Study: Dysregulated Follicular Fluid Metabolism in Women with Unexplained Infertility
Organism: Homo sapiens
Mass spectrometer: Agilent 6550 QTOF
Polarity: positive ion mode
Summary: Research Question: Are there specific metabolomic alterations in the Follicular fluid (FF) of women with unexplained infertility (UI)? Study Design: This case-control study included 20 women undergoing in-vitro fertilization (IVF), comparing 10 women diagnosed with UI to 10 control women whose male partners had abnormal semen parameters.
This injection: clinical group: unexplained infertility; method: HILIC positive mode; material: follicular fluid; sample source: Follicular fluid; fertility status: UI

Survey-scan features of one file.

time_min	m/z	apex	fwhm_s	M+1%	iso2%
21.58	202.2251	5.6e3	40	-	-
21.58	601.5163	1.8e3	55	-	-
21.58	401.1811	1.7e3	29	-	-
21.58	901.7955	1.7e3	81	-	-
21.63	373.1184	3.4e3	43	-	-
21.63	387.1340	3.0e3	43	-	-
21.74	357.1451	3.5e3	52	-	-
21.74	523.4675	1.9e3	93	-	-
21.74	112.0489	1.8e3	35	-	-
21.74	154.1322	1.7e3	39	-	-
21.74	339.2864	1.7e3	48	-	-
21.74	445.2093	1.5e3	38	-	-
21.79	358.1439	1.7e3	26	-	-
21.79	537.3022	1.6e3	32	-	-
21.79	336.3201	1.6e3	22	-	-
21.87	628.4538	2.8e3	17	-	-
21.87	401.1494	2.4e3	44	-	-
21.93	606.4713	7.0e3	32	39	-
21.93	385.1770	3.5e3	65	-	-
22.02	371.1603	3.3e3	52	-	-
22.08	231.2494	1.7e3	58	-	-
22.16	489.3560	1.7e3	52	-	-
22.22	264.1007	1.9e3	49	-	-
22.22	537.3022	1.6e3	30	-	-
22.32	448.2545	1.8e3	57	-	-
22.32	280.1787	1.8e3	57	-	-
22.32	311.1247	1.7e3	35	-	-
22.38	202.1122	2.1e3	124	-	-
22.51	115.1224	1.7e3	107	-	-
22.51	200.2350	1.6e3	38	-	-
22.61	253.0312	1.6e3	52	-	-
22.67	264.1040	1.8e3	57	-	-
